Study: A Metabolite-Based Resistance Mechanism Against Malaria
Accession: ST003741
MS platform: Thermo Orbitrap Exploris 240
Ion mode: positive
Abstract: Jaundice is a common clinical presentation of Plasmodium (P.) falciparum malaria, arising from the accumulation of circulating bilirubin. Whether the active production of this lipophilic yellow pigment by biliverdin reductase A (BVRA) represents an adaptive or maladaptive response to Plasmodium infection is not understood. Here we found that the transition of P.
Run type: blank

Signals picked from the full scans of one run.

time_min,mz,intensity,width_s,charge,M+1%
6.42,332.9156,1.9e4,83,-,-
6.44,333.9135,5.3e4,102,-,-
6.44,292.8870,2.1e4,77,-,-
6.44,284.9103,1.8e4,51,-,-
6.45,335.9088,2.3e4,78,-,-
6.45,183.0198,1.1e4,43,-,-
6.47,324.8825,3.3e4,77,-,-
6.48,260.1259,1.0e4,9,-,-
6.48,314.8537,9.9e3,34,-,-
6.50,615.4858,1.1e4,29,-,-
6.51,284.3307,1.2e4,18,-,-
6.53,176.1122,1.6e4,9,-,-
6.53,96.9215,1.2e4,18,-,-
6.54,218.9778,1.9e4,95,-,-
6.56,268.1750,9.9e3,16,-,-
6.59,332.3177,1.7e4,16,-,-
6.59,182.9848,1.2e4,50,-,-
6.59,311.2087,1.0e4,14,-,-
6.61,202.9983,1.2e4,50,-,-
6.62,296.2426,1.2e4,99,-,-
6.62,183.1124,1.1e4,36,-,-
6.62,366.8194,9.9e3,9,-,-
6.67,254.8808,1.2e4,23,-,-
6.67,271.8526,1.1e4,30,-,-
6.67,241.1835,1.1e4,26,-,-
6.68,182.0219,1.3e4,155,-,-
6.71,394.3417,2.8e4,37,-,-
6.71,332.3201,1.7e4,11,-,-
6.71,146.1537,1.1e4,38,-,-
6.73,72.0442,1.0e4,18,-,-
6.73,601.4700,9.8e3,9,-,-
6.74,185.9774,1.0e4,46,-,-
6.76,285.9081,2.3e4,78,-,-
6.79,365.3448,1.2e4,73,-,-
6.79,200.1641,1.1e4,29,-,-
6.79,351.3291,1.0e4,34,-,-
6.82,291.8890,9.7e3,9,-,-
6.84,202.0529,5.0e4,10,-,-
6.84,272.2328,3.9e4,75,-,-
6.84,272.1852,1.3e4,133,-,-
6.84,101.1152,1.1e4,87,-,-
6.84,316.2112,1.0e4,29,-,-
6.85,117.1020,3.6e4,191,-,-
6.85,212.1060,3.0e4,34,-,-
6.85,325.2479,1.3e4,33,-,-
6.85,185.1281,1.1e4,74,-,-
6.87,352.2323,1.6e4,34,-,-
6.87,195.9931,1.3e4,66,-,-
6.87,342.2115,1.1e4,6,-,-
6.87,124.0998,9.7e3,8,-,-
6.88,707.4896,5.7e4,17,1,48
6.88,168.0686,5.6e4,118,-,-
6.88,225.0278,2.4e4,9,-,-
6.88,248.0076,2.1e4,7,-,-
6.88,342.3108,2.0e4,30,-,-
6.88,217.1906,1.9e4,33,-,-
6.88,416.3727,1.5e4,39,-,-
6.88,346.2218,1.4e4,36,-,-
6.88,75.0927,1.4e4,32,-,-
6.88,369.9748,1.3e4,11,-,-
6.88,289.0340,1.2e4,9,-,-
6.88,263.9815,1.2e4,8,-,-
6.88,368.9770,1.1e4,6,-,-
6.90,122.0994,6.5e4,10,-,-
6.90,708.5102,4.2e4,27,1,52
6.90,266.0543,2.4e4,10,-,-
6.90,430.3631,1.3e4,43,-,-
6.90,254.2667,1.1e4,15,-,-
6.90,144.0652,1.1e4,76,-,-
6.90,354.3111,1.1e4,8,-,-
6.90,253.1277,1.0e4,24,-,-
6.90,318.1905,9.9e3,9,-,-
6.91,273.2532,1.9e4,25,-,-
6.91,123.0998,1.4e4,8,-,-
6.91,109.0758,1.2e4,45,-,-
6.93,247.0097,1.5e4,9,-,-
6.94,448.3624,1.5e4,43,-,-
6.94,343.3312,1.4e4,36,-,-
6.94,433.2829,1.4e4,130,-,-
6.94,230.2474,9.7e3,8,-,-
6.96,297.2895,1.3e4,92,-,-
6.96,230.1860,1.0e4,12,-,-
6.99,114.1275,1.3e4,75,-,-
6.99,207.1587,1.1e4,17,-,-
7.00,286.2484,1.3e4,20,-,-
7.00,71.0602,1.0e4,31,-,-
7.02,337.3135,1.2e4,48,-,-
7.04,245.1855,1.9e4,17,-,-
7.04,204.0871,1.2e4,16,-,-
7.05,253.1277,1.0e4,14,-,-
7.07,163.1326,1.2e4,55,-,-
7.07,185.9775,1.2e4,34,-,-
7.07,446.2586,1.1e4,17,-,-
7.08,119.0893,2.7e4,61,-,-
7.10,322.2581,2.6e4,36,-,-
7.10,270.1906,1.1e4,59,-,-
7.10,342.2116,1.1e4,22,-,-
7.10,100.9667,1.0e4,22,-,-
7.11,171.1125,9.9e3,31,-,-
7.13,123.0914,2.8e4,10,-,-
7.13,331.1177,2.5e4,106,-,-
7.13,223.0121,2.2e4,10,-,-
7.13,245.9919,1.7e4,10,-,-
7.13,210.1333,1.6e4,21,-,-
7.13,264.0386,1.5e4,7,-,-
7.13,146.1537,1.1e4,26,-,-
7.13,146.1649,1.1e4,6,-,-
7.14,375.3042,3.2e4,41,-,-
7.14,224.0100,2.9e4,11,-,-
7.14,265.0365,2.6e4,8,-,-
7.14,165.0509,2.4e4,8,-,-
7.14,255.0078,1.9e4,9,-,-
7.14,304.1749,1.1e4,47,-,-
7.16,287.0184,1.5e4,9,-,-
7.16,276.9896,1.3e4,7,-,-
7.16,162.9807,1.3e4,71,-,-
7.16,226.1797,1.1e4,51,-,-
7.16,157.1696,1.0e4,57,-,-
7.17,145.1697,2.3e4,120,-,-
7.17,169.1332,1.8e4,314,-,-
7.17,378.3571,1.7e4,121,-,-
7.19,73.0759,3.4e4,127,-,-
7.19,332.3200,1.4e4,16,-,-
7.19,202.9984,1.2e4,26,-,-
7.20,60.0636,1.4e4,132,-,-
7.22,494.8107,2.4e4,112,-,-
7.22,211.1437,9.9e3,26,-,-
7.24,164.1278,1.2e4,6,-,-
7.24,234.2212,1.1e4,29,-,-
7.24,452.3572,1.0e4,16,-,-
7.25,356.2637,1.2e4,57,-,-
7.27,82.9447,1.1e4,41,-,-
7.30,608.3838,1.3e4,42,-,-
7.30,209.2008,1.1e4,29,-,-
7.31,332.3434,1.6e4,51,-,-
7.31,206.1899,1.1e4,25,-,-
7.31,162.1121,9.7e3,9,-,-
7.33,238.9069,2.5e4,70,-,-
7.33,109.0758,1.1e4,22,-,-
7.33,235.0125,9.9e3,10,-,-
7.34,388.8327,1.2e4,32,-,-
7.36,210.1121,3.3e4,196,-,-
7.36,387.8351,2.0e4,29,-,-
7.36,332.8794,1.0e4,23,-,-
7.37,280.2630,1.1e4,33,-,-
7.39,350.8454,1.9e4,37,-,-
7.39,158.9636,1.1e4,30,-,-
7.39,62.0599,1.0e4,6,-,-
7.40,202.9151,1.5e4,46,-,-
7.40,391.8530,9.7e3,6,-,-
7.42,351.8433,1.5e4,119,-,-
7.42,298.8615,9.7e3,10,-,-
7.43,362.8696,1.1e4,20,-,-
7.43,204.0871,1.0e4,52,-,-
7.45,200.1641,9.8e3,8,-,-
7.46,832.2389,1.1e4,7,-,-
7.46,73.0840,9.7e3,8,-,-
7.48,455.8225,1.2e4,17,-,-
7.48,218.1076,1.0e4,33,-,-
7.50,96.0805,1.1e4,51,-,-
7.51,392.3728,1.6e4,140,-,-
7.51,276.1953,1.2e4,44,-,-
7.51,196.1539,1.1e4,60,-,-
7.51,379.9952,1.1e4,6,-,-
7.51,448.3624,1.0e4,19,-,-
7.51,354.2479,9.7e3,24,-,-
7.53,354.0320,1.6e4,6,-,-
7.53,275.1097,1.3e4,20,-,-
7.53,345.1330,1.2e4,6,-,-
7.54,187.0976,7.2e4,7,-,-
7.54,232.0647,6.0e4,11,-,-
7.54,142.0955,3.2e4,12,-,-
7.54,313.0057,2.6e4,8,-,-
7.54,291.0238,2.2e4,8,-,-
7.54,302.9769,1.4e4,5,-,-
7.54,480.3340,1.3e4,77,-,-
7.54,153.0639,1.3e4,5,-,-
7.54,129.0639,1.2e4,7,-,-
7.54,343.3311,1.0e4,26,-,-
7.56,312.0078,2.5e4,8,-,-
7.56,332.1381,2.4e4,114,-,-
7.56,290.0262,1.8e4,12,-,-
7.56,380.9930,1.4e4,8,-,-
7.56,300.0519,1.3e4,6,-,-
7.56,331.0522,1.2e4,12,-,-
7.56,292.0213,1.2e4,5,-,-
7.56,129.1384,1.1e4,18,-,-
7.56,182.0808,1.0e4,7,-,-
7.56,187.1073,1.0e4,27,-,-
7.56,342.2115,9.8e3,23,-,-
7.57,524.3600,1.6e4,50,-,-
7.57,176.1390,1.2e4,15,-,-
7.57,243.2790,1.2e4,11,-,-
7.57,98.0598,1.0e4,33,-,-
7.57,440.3573,1.0e4,22,-,-
7.59,248.0386,3.1e4,11,-,-
7.59,146.1649,1.5e4,9,-,-
7.59,470.8108,1.2e4,54,-,-
7.59,430.3630,1.0e4,17,-,-
7.59,314.2167,9.8e3,30,-,-
